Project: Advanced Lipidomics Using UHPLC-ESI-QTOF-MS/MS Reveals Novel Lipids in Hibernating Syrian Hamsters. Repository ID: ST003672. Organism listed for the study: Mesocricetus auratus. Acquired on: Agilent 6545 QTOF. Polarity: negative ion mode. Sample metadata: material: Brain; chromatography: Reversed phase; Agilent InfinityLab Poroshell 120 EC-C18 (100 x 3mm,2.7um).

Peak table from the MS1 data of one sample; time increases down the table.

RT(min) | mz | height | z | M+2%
9.87 | 876.623 | 8.1e2 | - | -
9.88 | 98.939 | 7.1e2 | - | -
9.88 | 877.625 | 6.1e2 | - | -
9.89 | 152.992 | 2.9e3 | - | -
9.90 | 469.026 | 1.1e3 | - | -
9.90 | 816.619 | 6.1e2 | - | -
9.90 | 595.541 | 1.6e3 | - | -
9.90 | 297.243 | 1.1e3 | - | -
9.90 | 756.598 | 2.0e3 | 1 | -
9.91 | 156.943 | 7.3e2 | - | -
9.91 | 185.081 | 5.9e2 | - | -
9.92 | 792.573 | 8.9e2 | - | -
9.94 | 806.590 | 9.4e2 | - | -
9.96 | 817.622 | 6.0e2 | - | -
9.96 | 873.630 | 1.1e3 | - | -
9.99 | 143.991 | 7.0e2 | - | -
9.99 | 792.631 | 2.0e3 | 1 | -
9.99 | 176.948 | 6.5e2 | - | -
9.99 | 228.938 | 5.9e2 | - | -
10.01 | 517.298 | 7.1e2 | - | -
10.01 | 825.549 | 1.4e3 | 1 | -
10.02 | 102.964 | 8.1e2 | - | -
10.02 | 98.939 | 7.5e2 | - | -
10.03 | 744.545 | 1.5e3 | - | -
10.03 | 146.968 | 6.5e2 | - | -
10.03 | 368.361 | 6.1e2 | - | -
10.04 | 596.544 | 7.7e2 | - | -
10.04 | 824.548 | 2.6e3 | - | -
10.04 | 773.578 | 7.4e2 | - | -
10.05 | 907.548 | 7.1e2 | - | -
10.06 | 823.560 | 3.6e3 | - | -
10.06 | 906.544 | 1.1e3 | - | -
10.07 | 879.533 | 7.2e2 | - | -
10.08 | 211.062 | 9.8e2 | - | -
10.09 | 1012.547 | 1.3e3 | - | -
10.10 | 797.530 | 1.3e3 | - | -
10.10 | 297.279 | 6.3e2 | - | -
10.11 | 850.544 | 1.2e3 | - | -
10.12 | 469.297 | 9.9e2 | - | -
10.12 | 666.297 | 6.8e2 | 1 | -
10.12 | 586.496 | 1.2e3 | - | -
10.12 | 550.520 | 9.8e2 | - | -
10.13 | 768.545 | 3.7e3 | - | -
10.13 | 791.618 | 1.1e3 | - | -
10.13 | 1013.551 | 7.4e2 | - | -
10.13 | 930.544 | 2.5e3 | 1 | 28
10.13 | 614.518 | 1.1e3 | - | -
10.13 | 319.230 | 9.0e2 | - | -
10.15 | 369.300 | 6.6e2 | - | -
10.15 | 664.513 | 1.1e3 | - | -
10.15 | 874.535 | 1.1e3 | - | -
10.16 | 636.537 | 8.7e2 | - | -
10.16 | 613.515 | 2.8e3 | - | -
10.16 | 769.547 | 8.4e2 | - | -
10.16 | 1094.549 | 6.7e2 | - | -
10.17 | 395.313 | 1.4e3 | - | -
10.17 | 1053.631 | 9.1e2 | 1 | -
10.17 | 756.553 | 8.4e2 | 1 | -
10.17 | 944.610 | 6.3e2 | - | -
10.19 | 904.618 | 1.6e3 | 1 | -
10.19 | 80.963 | 6.3e2 | - | -
10.20 | 849.562 | 2.9e3 | - | -
10.20 | 971.629 | 2.5e3 | 1 | -
10.20 | 815.622 | 1.6e3 | 1 | -
10.20 | 851.525 | 6.3e2 | - | -
10.20 | 992.607 | 5.9e2 | 1 | -
10.21 | 468.281 | 2.0e3 | - | -
10.21 | 892.629 | 1.8e3 | 1 | -
10.21 | 851.578 | 6.9e2 | - | -
10.21 | 849.570 | 2.7e3 | - | -
10.22 | 741.543 | 2.4e3 | - | -
10.22 | 790.631 | 1.4e3 | - | -
10.22 | 729.607 | 9.4e2 | - | -
10.22 | 983.019 | 8.5e2 | - | -
10.22 | 764.580 | 2.4e3 | 1 | -
10.22 | 1052.628 | 1.4e3 | - | -
10.22 | 850.576 | 1.6e3 | - | -
10.22 | 1074.611 | 6.8e2 | - | -
10.22 | 185.154 | 6.5e2 | - | -
10.23 | 794.612 | 8.8e2 | - | -
10.23 | 843.600 | 7.9e2 | - | -
10.23 | 814.619 | 3.0e3 | - | -
10.24 | 789.628 | 3.7e3 | - | -
10.24 | 793.608 | 8.4e2 | - | -
10.24 | 813.622 | 7.6e2 | - | -
10.24 | 842.596 | 1.5e3 | - | -
10.25 | 728.604 | 1.7e3 | - | -
10.25 | 792.602 | 2.2e3 | - | -
10.26 | 312.171 | 6.3e2 | - | -
10.26 | 803.627 | 9.7e2 | - | -
10.28 | 870.627 | 9.5e2 | - | -
10.28 | 804.631 | 6.2e2 | - | -
10.28 | 640.551 | 6.0e2 | 1 | -
10.29 | 624.556 | 1.5e3 | - | -
10.29 | 643.526 | 8.5e2 | 1 | -
10.31 | 625.560 | 7.1e2 | - | -
10.31 | 782.569 | 8.3e2 | - | -
10.31 | 580.530 | 8.1e2 | 1 | -
10.32 | 167.976 | 6.3e2 | - | -
10.35 | 147.004 | 1.1e3 | - | -
10.35 | 770.569 | 7.4e2 | 1 | -
10.35 | 79.965 | 6.8e2 | - | -
10.36 | 593.019 | 9.7e2 | - | -
10.36 | 695.545 | 7.6e2 | - | -
10.36 | 469.301 | 7.2e2 | - | -
10.37 | 776.580 | 1.0e3 | 1 | -
10.37 | 142.020 | 6.4e2 | - | -
10.37 | 824.617 | 7.5e2 | - | -
10.39 | 806.590 | 1.4e3 | - | -
10.39 | 997.012 | 8.8e2 | - | -
10.40 | 387.025 | 2.0e3 | - | -
10.41 | 782.614 | 6.2e2 | - | -
10.41 | 807.594 | 8.7e2 | - | -
10.42 | 228.938 | 7.9e2 | - | -
10.43 | 469.297 | 6.5e2 | - | -
10.43 | 365.267 | 5.9e2 | - | -
10.43 | 347.011 | 1.5e3 | - | -
10.43 | 93.045 | 6.3e2 | - | -
10.45 | 110.007 | 6.9e2 | - | -
10.46 | 172.830 | 6.5e2 | - | -
10.47 | 796.585 | 1.1e3 | - | -
10.47 | 123.969 | 6.3e2 | - | -
10.49 | 429.013 | 8.1e2 | - | -
10.50 | 675.022 | 6.3e2 | - | -
10.50 | 942.005 | 5.9e2 | - | -
10.51 | 792.548 | 1.5e3 | - | -
10.52 | 982.995 | 1.6e3 | - | -
10.52 | 765.528 | 9.4e2 | - | -
10.53 | 797.588 | 6.3e2 | - | -
10.53 | 793.551 | 7.0e2 | - | -
10.54 | 883.624 | 1.1e3 | - | -
10.55 | 963.624 | 7.6e2 | 1 | -
10.55 | 815.567 | 7.3e2 | - | -
10.57 | 183.004 | 7.1e2 | - | -
10.57 | 865.580 | 6.7e2 | 1 | -
10.57 | 312.172 | 6.1e2 | - | -
10.57 | 409.404 | 1.8e3 | 1 | -
10.57 | 962.620 | 1.6e3 | - | -
10.57 | 468.282 | 1.3e3 | - | -
10.57 | 145.050 | 6.2e2 | - | -
10.58 | 731.550 | 7.3e2 | - | -
10.58 | 909.639 | 6.7e2 | - | -
10.58 | 279.232 | 6.2e2 | - | -
10.59 | 800.624 | 9.9e2 | - | -
10.60 | 808.628 | 5.8e2 | - | -
10.60 | 124.967 | 7.5e2 | - | -
10.62 | 988.635 | 7.7e2 | - | -
10.63 | 803.598 | 5.9e2 | - | -
10.63 | 143.991 | 8.0e2 | - | -
10.64 | 469.027 | 1.3e3 | - | -
10.65 | 637.560 | 1.1e3 | - | -
10.65 | 172.998 | 6.1e2 | - | -
10.65 | 639.531 | 9.2e2 | - | -
10.67 | 102.965 | 8.6e2 | - | -
10.67 | 369.300 | 6.5e2 | - | -
10.67 | 636.556 | 2.4e3 | - | -
10.67 | 170.833 | 7.2e2 | - | -
10.69 | 551.011 | 6.4e2 | - | -
10.69 | 802.595 | 6.3e2 | - | -
10.69 | 156.943 | 6.4e2 | - | -
10.70 | 101.967 | 1.1e3 | - | -
10.71 | 832.606 | 2.8e3 | 1 | 22
10.72 | 116.972 | 7.7e2 | - | -
10.73 | 511.017 | 1.4e3 | - | -
10.73 | 279.233 | 6.5e2 | - | -
10.73 | 889.626 | 9.1e2 | 1 | -
10.75 | 1006.009 | 7.1e2 | - | -
10.75 | 750.543 | 1.6e3 | 1 | -
10.75 | 891.596 | 1.1e3 | - | -
10.75 | 914.611 | 9.5e2 | - | -
10.76 | 352.998 | 6.1e2 | - | -
10.77 | 674.512 | 9.3e2 | 1 | -
10.77 | 715.973 | 8.9e2 | - | -
10.78 | 427.017 | 5.8e2 | - | -
10.78 | 778.595 | 1.5e3 | - | -
10.80 | 755.562 | 6.3e2 | - | -
10.81 | 468.281 | 1.3e3 | - | -
10.82 | 791.544 | 1.1e3 | - | -
10.82 | 817.595 | 1.0e3 | - | -
10.82 | 779.598 | 6.4e2 | - | -
10.83 | 119.924 | 1.4e3 | - | -
10.83 | 869.559 | 6.0e2 | - | -
10.84 | 818.564 | 1.6e3 | 1 | -
10.85 | 816.591 | 3.4e3 | - | -
10.85 | 146.967 | 8.9e2 | - | -
10.85 | 938.549 | 8.9e2 | - | -
10.87 | 89.024 | 8.7e2 | - | -
10.88 | 168.972 | 2.2e3 | - | -
10.89 | 856.546 | 1.9e3 | 1 | -
10.89 | 116.928 | 1.3e3 | - | -
10.89 | 841.582 | 8.0e2 | - | -
10.90 | 142.020 | 6.3e2 | - | -
10.91 | 499.451 | 7.9e2 | - | -
10.91 | 469.006 | 7.4e2 | - | -
10.92 | 776.550 | 1.4e3 | - | -
10.93 | 918.632 | 1.6e3 | - | -
10.94 | 894.622 | 1.8e3 | - | -
10.94 | 919.636 | 8.7e2 | 1 | -
10.95 | 974.628 | 7.0e2 | 1 | -
10.95 | 182.970 | 6.8e2 | - | -
10.95 | 168.836 | 6.6e2 | - | -
10.98 | 149.979 | 1.3e3 | - | -
10.98 | 895.624 | 6.7e2 | - | -
10.99 | 941.003 | 2.5e3 | - | -
11.03 | 253.082 | 6.5e2 | - | -
11.04 | 968.616 | 1.1e3 | - | -
11.04 | 469.301 | 9.2e2 | - | -
11.04 | 471.334 | 8.2e2 | - | -
11.04 | 699.519 | 1.2e3 | - | -
11.05 | 124.967 | 6.4e2 | - | -
11.05 | 271.227 | 6.1e2 | - | -
11.05 | 969.620 | 6.1e2 | - | -
11.06 | 866.627 | 2.5e3 | - | -
11.06 | 101.934 | 1.4e3 | - | -
11.07 | 864.534 | 1.8e3 | - | -
11.07 | 730.538 | 8.4e2 | 1 | -
11.07 | 946.625 | 5.9e2 | 1 | -
11.07 | 1054.644 | 6.7e2 | - | -
11.08 | 115.920 | 1.1e3 | - | -
11.08 | 782.530 | 3.8e3 | - | -
11.08 | 907.636 | 6.6e2 | - | -
11.08 | 805.615 | 3.2e3 | - | -
11.08 | 185.081 | 5.9e2 | - | -
11.09 | 887.617 | 1.0e3 | - | -
11.10 | 972.641 | 2.0e3 | 1 | -
11.10 | 906.633 | 1.1e3 | - | -
11.10 | 471.280 | 8.5e2 | - | -
11.10 | 867.628 | 7.9e2 | - | -
11.10 | 98.027 | 6.0e2 | - | -
11.10 | 865.539 | 1.1e3 | - | -
11.10 | 946.537 | 1.0e3 | - | -
11.10 | 783.534 | 1.6e3 | 1 | -
11.13 | 841.602 | 1.1e3 | - | -
11.14 | 98.939 | 6.7e2 | - | -
11.15 | 278.186 | 7.0e2 | - | -
11.16 | 519.279 | 7.8e2 | 1 | -
11.16 | 299.258 | 6.3e2 | - | -
11.16 | 886.614 | 2.6e3 | - | -
11.16 | 96.976 | 1.5e3 | - | -
11.16 | 582.369 | 1.0e3 | 1 | -
11.16 | 482.298 | 7.4e2 | - | -
11.17 | 855.586 | 6.5e2 | - | -
11.17 | 470.278 | 2.0e3 | - | -
11.17 | 468.282 | 3.3e3 | - | -
11.17 | 773.623 | 2.7e3 | 1 | -
11.17 | 852.540 | 1.6e3 | - | -
11.17 | 815.618 | 1.0e3 | - | -
11.17 | 1098.626 | 9.8e2 | 1 | -
11.17 | 1140.613 | 8.4e2 | 1 | -
11.18 | 903.568 | 2.8e3 | 1 | 13
11.18 | 1222.615 | 7.9e2 | - | -
11.18 | 842.608 | 6.0e2 | - | -
11.18 | 1111.823 | 6.0e2 | - | -
11.18 | 888.625 | 9.6e2 | - | -
11.18 | 1083.791 | 6.5e2 | - | -
11.19 | 994.641 | 3.8e3 | 1 | 20
11.19 | 1016.623 | 2.8e3 | 1 | 19
11.19 | 934.620 | 2.3e3 | 1 | 23
11.19 | 99.925 | 1.9e3 | - | -
11.19 | 1096.805 | 1.1e3 | 1 | 29
11.19 | 854.577 | 9.1e2 | - | -
11.19 | 80.963 | 7.5e2 | - | -
11.19 | 853.542 | 6.5e2 | - | -
11.20 | 855.633 | 3.9e3 | - | -
11.20 | 898.676 | 3.3e3 | 1 | -
11.20 | 853.619 | 2.4e3 | 1 | -
11.20 | 850.542 | 1.4e3 | 1 | -
11.20 | 1062.820 | 1.2e3 | - | -
11.20 | 869.648 | 9.1e2 | - | -
11.21 | 870.645 | 3.6e3 | 1 | -
11.21 | 469.298 | 1.7e3 | - | -
11.21 | 1048.804 | 1.5e3 | 1 | 25
11.21 | 1076.836 | 8.5e2 | 1 | -
11.21 | 1110.820 | 6.6e2 | - | -
11.21 | 542.494 | 6.3e2 | - | -
11.21 | 874.558 | 8.8e2 | 1 | -
11.21 | 1082.790 | 8.6e2 | - | -
11.21 | 1054.883 | 7.4e2 | 1 | -
11.21 | 1076.638 | 6.6e2 | - | -
11.22 | 768.554 | 9.3e2 | 1 | -
11.22 | 1063.823 | 7.7e2 | 1 | -
11.23 | 792.554 | 3.6e3 | 1 | 18
11.23 | 924.693 | 1.5e3 | 1 | 19
11.23 | 1498.164 | 7.1e2 | 1 | 56
11.24 | 956.612 | 2.8e3 | 1 | 46
11.24 | 928.583 | 1.8e3 | 1 | -
11.24 | 896.660 | 1.6e3 | 1 | -
11.24 | 776.559 | 9.3e2 | 1 | -
11.24 | 187.097 | 7.4e2 | - | -
11.24 | 1074.820 | 6.5e2 | 1 | -
11.24 | 1089.837 | 6.4e2 | 1 | -
11.24 | 270.251 | 6.2e2 | - | -
11.24 | 916.558 | 6.0e2 | - | -
11.26 | 842.632 | 2.4e3 | 1 | 18
11.26 | 1020.656 | 2.2e3 | 1 | -
11.26 | 881.648 | 2.2e3 | - | -
11.26 | 876.558 | 1.0e3 | 1 | 88
11.26 | 180.974 | 9.4e2 | - | -
11.26 | 1524.178 | 7.8e2 | 1 | -
11.26 | 703.567 | 6.9e2 | - | -
11.26 | 878.631 | 3.5e3 | 1 | 19
11.26 | 809.550 | 2.5e3 | - | -
11.26 | 1042.638 | 1.5e3 | 1 | -
11.26 | 1124.642 | 6.7e2 | - | -
11.28 | 960.635 | 1.3e3 | 1 | 27
11.28 | 685.573 | 7.8e2 | - | -
11.29 | 856.742 | 2.2e3 | - | -
11.29 | 834.550 | 1.1e3 | - | -
11.29 | 648.498 | 7.9e2 | 1 | -
11.29 | 810.547 | 7.2e2 | - | -
11.29 | 858.730 | 6.2e2 | 1 | -
11.29 | 862.695 | 5.8e2 | 1 | -
11.29 | 890.549 | 2.3e3 | 1 | -
11.29 | 871.761 | 1.1e3 | - | -
11.29 | 972.552 | 1.1e3 | 1 | -
11.29 | 884.773 | 7.6e2 | 1 | -
11.29 | 644.507 | 6.0e2 | - | -
11.30 | 697.489 | 2.6e3 | - | -
11.30 | 99.023 | 2.5e3 | - | -
11.30 | 842.727 | 2.4e3 | 1 | -
11.30 | 890.726 | 2.0e3 | 1 | 28
11.30 | 592.528 | 1.2e3 | - | -
11.30 | 703.550 | 7.6e2 | - | -
11.30 | 98.026 | 7.1e2 | - | -
11.30 | 784.546 | 6.0e2 | - | -
11.30 | 914.549 | 1.7e3 | 1 | -
11.30 | 983.019 | 1.1e3 | - | -
11.30 | 692.597 | 7.9e2 | - | -
11.30 | 638.570 | 6.6e2 | - | -
11.31 | 1130.077 | 2.4e3 | 1 | 35
11.31 | 84.011 | 2.4e3 | - | -
11.31 | 130.943 | 1.8e3 | - | -
11.31 | 870.758 | 1.6e3 | - | -
11.31 | 904.742 | 1.6e3 | 1 | 25
11.31 | 857.745 | 1.1e3 | - | -
11.31 | 996.552 | 9.0e2 | - | -
11.31 | 525.467 | 6.9e2 | - | -
11.31 | 653.556 | 6.2e2 | - | -
11.32 | 158.975 | 2.4e3 | - | -
11.32 | 876.711 | 1.8e3 | 1 | -
11.32 | 663.570 | 1.1e3 | - | -
11.32 | 698.492 | 9.3e2 | - | -
11.32 | 684.523 | 8.3e2 | 1 | -
11.32 | 844.732 | 6.8e2 | - | -
11.32 | 1292.086 | 6.1e2 | 1 | -
11.33 | 664.567 | 3.8e3 | 1 | 15
11.33 | 644.461 | 3.7e3 | 1 | 101
11.33 | 610.540 | 3.5e3 | 1 | 18
11.33 | 654.566 | 1.8e3 | 1 | -
11.33 | 664.516 | 8.2e2 | 1 | 86
11.33 | 846.791 | 7.0e2 | 1 | -
11.34 | 584.541 | 1.7e3 | 1 | -
11.34 | 646.503 | 1.2e3 | 1 | -
11.34 | 640.551 | 9.5e2 | - | -
11.34 | 908.645 | 7.0e2 | 1 | -
11.34 | 607.540 | 5.8e2 | - | -
11.34 | 648.568 | 3.7e3 | - | -
11.34 | 696.577 | 1.2e3 | 1 | 22
11.36 | 742.538 | 6.1e2 | - | -
11.36 | 981.649 | 3.3e3 | 1 | 18
11.36 | 1063.652 | 1.6e3 | 1 | -
11.37 | 1145.653 | 7.4e2 | 1 | -
11.37 | 185.154 | 6.0e2 | - | -
11.38 | 921.628 | 6.4e2 | 1 | -
11.38 | 656.547 | 5.9e2 | 1 | -
11.38 | 901.652 | 1.2e3 | - | -
11.38 | 638.537 | 5.8e2 | - | -
11.39 | 819.649 | 3.7e3 | - | -
11.39 | 1148.618 | 1.3e3 | - | -
11.39 | 861.484 | 8.3e2 | 1 | -
11.39 | 157.123 | 6.1e2 | - | -
11.39 | 676.523 | 3.2e3 | 1 | -
11.39 | 960.570 | 6.6e2 | - | -
11.40 | 622.541 | 1.9e3 | 1 | -
11.40 | 844.661 | 1.4e3 | 1 | -
11.40 | 87.045 | 6.8e2 | - | -
11.40 | 1066.615 | 3.1e3 | 1 | -
11.40 | 757.499 | 7.6e2 | - | -
11.41 | 823.615 | 2.1e3 | - | -
11.41 | 843.656 | 2.4e3 | - | -
11.41 | 878.565 | 9.9e2 | 1 | -
11.41 | 925.659 | 7.5e2 | 1 | -
11.41 | 924.592 | 6.9e2 | 1 | -
11.42 | 797.566 | 8.5e2 | 1 | -
11.42 | 1149.621 | 7.3e2 | - | -
11.43 | 253.217 | 9.3e2 | - | -
11.43 | 79.965 | 6.5e2 | - | -
11.43 | 938.653 | 2.2e3 | 1 | 22
11.43 | 910.623 | 1.3e3 | 1 | -
11.43 | 862.635 | 7.9e2 | - | -
11.44 | 823.582 | 1.3e3 | - | -
11.44 | 89.024 | 6.0e2 | - | -
11.44 | 724.581 | 5.8e2 | - | -
11.45 | 908.661 | 1.2e3 | - | -
11.45 | 905.649 | 6.8e2 | - | -
11.46 | 885.641 | 3.3e3 | 1 | 26
11.46 | 842.633 | 8.9e2 | - | -
11.46 | 393.317 | 6.3e2 | - | -
11.46 | 964.669 | 2.2e3 | 1 | 20
11.46 | 667.598 | 1.9e3 | 1 | -
